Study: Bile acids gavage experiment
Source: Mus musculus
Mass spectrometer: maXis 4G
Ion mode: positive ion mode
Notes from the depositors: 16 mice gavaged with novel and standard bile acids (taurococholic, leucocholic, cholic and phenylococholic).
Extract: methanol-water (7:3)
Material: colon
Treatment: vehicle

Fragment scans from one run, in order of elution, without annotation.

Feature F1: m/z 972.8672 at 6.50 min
m/e | 175.1191 | 184.0721 | 246.1551 | 257.1187 | 317.1914 | 328.1966 | 356.1920 | 357.1917 | 431.2346 | 432.2360 | 462.2953 | 488.2552 | 489.2565 | 490.2685 | 496.3377 | 497.3413 | 508.3386 | 509.3417 | 518.3196 | 519.3267 | 520.3327 | 559.2914 | 560.2914 | 561.3074 | 672.3801 | 673.3828 | 801.4191 | 802.4167 | 914.4862 | 915.5058
RA | 231 | 49 | 250 | 47 | 192 | 48 | 209 | 84 | 298 | 108 | 61 | 1000 | 255 | 55 | 627 | 153 | 142 | 101 | 452 | 91 | 145 | 433 | 203 | 42 | 151 | 51 | 155 | 103 | 94 | 52

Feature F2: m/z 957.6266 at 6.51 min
m/e | 184.0727 | 185.0771 | 496.3373 | 497.3400 | 498.3417
RA | 713 | 43 | 1000 | 247 | 50

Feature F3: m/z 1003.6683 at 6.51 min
m/e | 184.0723 | 185.0768 | 462.2910 | 496.3366 | 497.3370 | 506.3586 | 507.3613 | 508.3326 | 509.3404 | 518.3173 | 519.3193 | 520.3409 | 542.3217 | 544.3162 | 545.3408 | 546.3588 | 1001.6885 | 1003.6722
RA | 1000 | 102 | 173 | 999 | 159 | 372 | 154 | 305 | 58 | 482 | 124 | 49 | 94 | 95 | 67 | 75 | 148 | 149

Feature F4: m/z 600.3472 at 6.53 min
m/e | 106.0667 | 122.0612 | 124.0767 | 128.0699 | 134.0598 | 140.0715 | 152.0704 | 170.0809 | 188.0906 | 189.0935 | 202.0242 | 206.1012 | 220.0332 | 250.0418 | 266.2835 | 276.0617 | 277.0641 | 306.0771 | 337.2702 | 438.2907 | 498.2874 | 516.3044 | 517.3116 | 518.3073 | 546.3201 | 564.3271
RA | 53 | 395 | 62 | 46 | 140 | 124 | 402 | 153 | 1000 | 88 | 46 | 198 | 448 | 71 | 58 | 460 | 64 | 43 | 43 | 75 | 42 | 729 | 218 | 46 | 79 | 81

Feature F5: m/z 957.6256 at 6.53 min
m/e | 184.0722 | 185.0743 | 496.3362 | 497.3414 | 498.3425 | 506.3622 | 518.3235
RA | 908 | 70 | 1000 | 311 | 60 | 50 | 87

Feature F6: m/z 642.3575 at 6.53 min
m/e | 106.0681 | 122.0591 | 140.0700 | 152.0705 | 170.0801 | 188.0900 | 189.0909 | 206.1013 | 220.0362 | 276.0568 | 294.0710 | 339.2878 | 340.2905 | 341.2958 | 540.3062 | 558.3160 | 559.3136 | 588.3339
RA | 40 | 65 | 163 | 134 | 89 | 523 | 52 | 86 | 150 | 41 | 104 | 1000 | 195 | 64 | 68 | 188 | 85 | 45

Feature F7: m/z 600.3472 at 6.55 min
m/e | 106.0653 | 122.0596 | 123.0654 | 134.0594 | 140.0705 | 152.0704 | 155.0120 | 170.0810 | 188.0914 | 189.0944 | 202.0235 | 206.1011 | 220.0348 | 221.0389 | 266.2809 | 276.0602 | 306.0654 | 313.2762 | 337.2704 | 498.2934 | 516.3050 | 517.3052 | 546.3114 | 547.3163 | 564.3221
RA | 48 | 525 | 52 | 42 | 225 | 365 | 46 | 207 | 1000 | 128 | 49 | 137 | 464 | 84 | 75 | 421 | 43 | 81 | 71 | 47 | 655 | 225 | 79 | 50 | 56

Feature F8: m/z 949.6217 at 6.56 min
m/e | 184.0722 | 496.3358 | 497.3401 | 498.3416
RA | 428 | 1000 | 264 | 44

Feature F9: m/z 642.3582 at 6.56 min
m/e | 122.0590 | 140.0687 | 152.0703 | 170.0803 | 188.0901 | 206.0987 | 220.0370 | 265.2473 | 276.0649 | 283.0221 | 294.0699 | 339.2860 | 340.2899 | 540.2919 | 558.3100 | 559.3154
RA | 66 | 96 | 117 | 95 | 458 | 156 | 191 | 41 | 84 | 43 | 123 | 1000 | 151 | 96 | 166 | 53

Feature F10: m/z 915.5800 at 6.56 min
m/e | 308.2810 | 313.2690 | 314.2715 | 436.2762 | 444.2846 | 454.2892 | 455.2928 | 462.2946 | 463.2962 | 464.2936 | 476.2696 | 518.3224
RA | 47 | 511 | 111 | 236 | 74 | 1000 | 176 | 777 | 198 | 53 | 190 | 122

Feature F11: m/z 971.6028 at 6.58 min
m/e | 104.1074 | 459.2456 | 496.3355 | 497.3434 | 518.3192 | 519.3217 | 520.3312
RA | 99 | 63 | 170 | 43 | 1000 | 224 | 95

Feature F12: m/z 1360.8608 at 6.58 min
m/e | 454.2902 | 455.2912 | 456.2997 | 496.3390 | 497.3379 | 518.3389 | 519.3216 | 907.5795 | 908.5680 | 992.7138 | 1014.6551
RA | 1000 | 192 | 56 | 344 | 80 | 60 | 65 | 120 | 56 | 45 | 59

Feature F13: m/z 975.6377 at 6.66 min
m/e | 104.1075 | 184.0727 | 478.3209 | 496.3366 | 497.3415 | 498.3399 | 518.3211 | 519.3175 | 522.3515 | 523.3584
RA | 129 | 152 | 62 | 1000 | 264 | 52 | 178 | 50 | 74 | 43

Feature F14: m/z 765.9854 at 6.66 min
m/e | 104.1081 | 184.0720 | 459.2444 | 496.3392 | 497.3417 | 518.3196 | 519.3232 | 520.3327 | 522.3605 | 544.3294
RA | 272 | 271 | 104 | 315 | 83 | 1000 | 312 | 91 | 210 | 96

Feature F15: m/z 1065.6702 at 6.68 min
m/e | 104.1088 | 184.0729 | 496.3368 | 497.3379 | 498.3401 | 518.3180 | 522.3538 | 544.3369 | 546.3466
RA | 98 | 142 | 1000 | 312 | 50 | 120 | 54 | 110 | 49

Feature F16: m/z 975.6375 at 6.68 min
m/e | 104.1074 | 184.0723 | 496.3360 | 497.3403 | 498.3421
RA | 72 | 102 | 1000 | 270 | 57

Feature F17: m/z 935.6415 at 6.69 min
m/e | 104.1077 | 184.0729 | 496.3355 | 497.3388 | 498.3425 | 518.3141
RA | 82 | 195 | 1000 | 328 | 50 | 58

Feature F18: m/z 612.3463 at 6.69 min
m/e | 94.0599 | 95.0822 | 112.0717 | 122.0576 | 126.0932 | 133.1035 | 140.0691 | 145.0824 | 146.9778 | 158.0790 | 159.0873 | 161.1294 | 176.0889 | 195.0690 | 202.0249 | 202.0718 | 220.0359 | 220.0809 | 263.0993 | 265.2564 | 266.2822 | 276.0620 | 279.2282 | 294.0730 | 339.2866 | 340.2976 | 341.2934 | 352.2477 | 462.2576 | 463.2678 | 496.3286 | 540.3118 | 541.3085 | 558.3152 | 559.3135 | 609.2798
RA | 67 | 61 | 57 | 154 | 54 | 61 | 346 | 61 | 125 | 453 | 54 | 53 | 384 | 61 | 107 | 154 | 129 | 110 | 56 | 57 | 70 | 99 | 56 | 167 | 1000 | 144 | 71 | 61 | 187 | 65 | 65 | 192 | 61 | 127 | 61 | 70

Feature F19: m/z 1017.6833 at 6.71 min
m/e | 104.1067 | 184.0724 | 186.0747 | 438.2957 | 440.2965 | 459.2427 | 462.2989 | 480.2958 | 480.3269 | 496.2804 | 496.3365 | 497.3371 | 498.3571 | 502.2879 | 511.3623 | 518.3172 | 519.3170 | 520.3319 | 522.3535 | 523.3557 | 534.3431 | 537.3699 | 540.3667 | 541.3718 | 542.3674 | 544.3293 | 546.3683 | 582.3258 | 625.4592 | 1015.5587 | 1017.6770
RA | 189 | 996 | 69 | 185 | 86 | 89 | 51 | 104 | 73 | 65 | 1000 | 333 | 49 | 67 | 58 | 760 | 168 | 68 | 946 | 372 | 53 | 41 | 214 | 45 | 48 | 102 | 52 | 41 | 40 | 41 | 468

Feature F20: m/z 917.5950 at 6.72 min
m/e | 339.2878 | 340.2908 | 419.2527 | 438.2961 | 439.2988 | 462.2962 | 463.2981 | 480.3066 | 481.3101 | 482.3123
RA | 406 | 101 | 44 | 485 | 123 | 212 | 49 | 1000 | 253 | 54

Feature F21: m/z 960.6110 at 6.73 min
m/e | 104.1074 | 184.0725 | 339.2866 | 340.2910 | 462.2948 | 480.3061 | 481.3095 | 482.3133 | 482.3563 | 522.3524 | 523.3568 | 524.3582
RA | 43 | 166 | 274 | 58 | 176 | 807 | 229 | 43 | 45 | 1000 | 323 | 73

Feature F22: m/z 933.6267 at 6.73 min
m/e | 104.1069 | 184.0735 | 496.3378 | 497.3397 | 498.3393
RA | 78 | 128 | 1000 | 292 | 42

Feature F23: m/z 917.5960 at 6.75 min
m/e | 104.1073 | 339.2870 | 340.2921 | 420.2766 | 438.2937 | 439.2958 | 462.2933 | 463.2972 | 480.3058 | 481.3098 | 482.3571 | 483.3606 | 544.3304
RA | 42 | 397 | 103 | 40 | 586 | 98 | 214 | 57 | 1000 | 237 | 410 | 94 | 43

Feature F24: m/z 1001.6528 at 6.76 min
m/e | 104.1077 | 184.0730 | 480.3411 | 482.3586 | 522.3535 | 523.3566 | 524.3599
RA | 47 | 41 | 80 | 147 | 1000 | 265 | 58

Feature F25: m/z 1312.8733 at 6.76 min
m/e | 438.2945 | 439.2990 | 440.3076 | 522.3525 | 544.3265 | 875.5853 | 876.5885
RA | 1000 | 253 | 43 | 159 | 43 | 69 | 50

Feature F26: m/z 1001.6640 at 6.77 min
m/e | 104.1077 | 184.0731 | 480.3424 | 481.3459 | 482.3559 | 522.3533 | 523.3571 | 524.3580
RA | 46 | 42 | 353 | 101 | 70 | 1000 | 291 | 47

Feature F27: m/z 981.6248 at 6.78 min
m/e | 104.1069 | 485.2617 | 502.3190 | 522.3527 | 523.3499 | 544.3325 | 545.3392 | 546.3491
RA | 95 | 67 | 59 | 136 | 41 | 1000 | 252 | 58

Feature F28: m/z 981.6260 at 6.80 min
m/e | 104.1078 | 184.0751 | 480.3411 | 481.3536 | 482.3608 | 485.2670 | 496.3393 | 502.3258 | 503.2898 | 503.3320 | 522.3551 | 523.3520 | 544.3333 | 545.3384
RA | 270 | 80 | 134 | 41 | 41 | 135 | 50 | 496 | 68 | 72 | 290 | 64 | 1000 | 163

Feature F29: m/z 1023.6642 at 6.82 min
m/e | 104.1080 | 184.0720 | 337.2665 | 480.3351 | 485.2659 | 496.3497 | 502.3225 | 503.3224 | 504.3369 | 510.3539 | 518.3206 | 522.3501 | 523.3533 | 524.3635 | 544.3379 | 545.3362 | 546.3331 | 548.3707
RA | 215 | 134 | 66 | 181 | 131 | 61 | 298 | 69 | 94 | 55 | 80 | 578 | 227 | 92 | 1000 | 373 | 54 | 61

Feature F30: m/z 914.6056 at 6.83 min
m/e | 104.1083 | 105.1121 | 339.2914 | 438.2895 | 480.3442 | 481.3450 | 485.2607 | 502.3157 | 522.3517 | 544.3386 | 545.3402
RA | 195 | 78 | 50 | 68 | 403 | 88 | 129 | 45 | 57 | 1000 | 313

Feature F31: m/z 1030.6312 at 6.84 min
m/e | 104.1077 | 184.0726 | 510.3510 | 522.3536 | 523.3563 | 544.3340 | 545.3406
RA | 89 | 77 | 48 | 1000 | 241 | 112 | 47

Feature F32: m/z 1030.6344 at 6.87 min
m/e | 104.1075 | 184.0707 | 508.3727 | 510.3482 | 522.3524 | 523.3572 | 524.3625 | 544.3364 | 566.3449 | 572.3729
RA | 96 | 103 | 72 | 50 | 1000 | 203 | 45 | 121 | 43 | 200

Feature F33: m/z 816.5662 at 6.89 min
m/e | 104.1075 | 157.0658 | 173.1377 | 182.1165 | 184.0707 | 219.1440 | 256.1297 | 429.1214 | 473.1700 | 485.2543 | 486.2605 | 517.3052 | 518.3193 | 519.3323 | 530.3563 | 543.1885 | 544.3322 | 545.3362 | 546.3431
RA | 524 | 54 | 54 | 60 | 214 | 51 | 48 | 51 | 47 | 402 | 107 | 48 | 226 | 64 | 54 | 49 | 1000 | 348 | 98

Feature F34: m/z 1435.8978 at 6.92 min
m/e | 464.3103 | 465.3147 | 466.3251 | 508.3788 | 509.3823 | 510.3517 | 511.3182 | 511.3592 | 512.3527 | 532.3235 | 927.6108
RA | 830 | 277 | 54 | 239 | 60 | 1000 | 63 | 161 | 46 | 72 | 135

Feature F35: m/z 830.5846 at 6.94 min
m/e | 104.1079 | 469.2655 | 471.2823 | 473.2614 | 474.2660 | 528.3398 | 529.3412 | 530.3562 | 531.3582 | 532.3344 | 533.3367 | 534.3396
RA | 336 | 64 | 127 | 362 | 95 | 107 | 51 | 323 | 78 | 1000 | 246 | 56

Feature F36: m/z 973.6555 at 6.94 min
m/e | 104.1088 | 464.3086 | 465.3097 | 506.3614 | 507.3584 | 508.3702 | 509.3747 | 510.3531 | 511.3537 | 512.3560 | 532.3268 | 544.3314 | 570.3487
RA | 164 | 473 | 77 | 189 | 104 | 160 | 43 | 1000 | 312 | 43 | 45 | 41 | 44

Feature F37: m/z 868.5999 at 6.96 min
m/e | 104.1079 | 511.2784 | 512.2769 | 570.3502 | 571.3553 | 572.3577
RA | 212 | 213 | 51 | 1000 | 263 | 47

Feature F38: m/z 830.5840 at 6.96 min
m/e | 86.0975 | 104.1080 | 469.2691 | 470.2701 | 471.2841 | 473.2575 | 474.2666 | 528.3387 | 529.3422 | 530.3505 | 531.3622 | 532.3350 | 533.3395 | 534.3419
RA | 60 | 419 | 88 | 49 | 102 | 294 | 77 | 204 | 207 | 421 | 113 | 1000 | 285 | 96

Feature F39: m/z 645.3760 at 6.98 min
m/e | 106.0644 | 122.0608 | 140.0699 | 152.0694 | 170.0824 | 188.0909 | 189.0937 | 206.1011 | 220.0366 | 294.0730 | 341.3034 | 342.3072 | 542.3209 | 560.3316 | 561.3438
RA | 43 | 112 | 124 | 192 | 60 | 492 | 56 | 100 | 92 | 81 | 1000 | 214 | 98 | 203 | 103

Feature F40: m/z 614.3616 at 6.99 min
m/e | 122.0605 | 125.1079 | 140.0737 | 158.0818 | 176.0927 | 220.0382 | 221.0410 | 276.0509 | 285.2732 | 294.0719 | 317.2049 | 318.2061 | 337.2470 | 339.2902 | 341.3016 | 342.3035 | 462.2636 | 463.2728 | 520.2727
RA | 44 | 46 | 83 | 111 | 154 | 164 | 42 | 46 | 51 | 95 | 109 | 67 | 62 | 189 | 1000 | 325 | 112 | 47 | 55
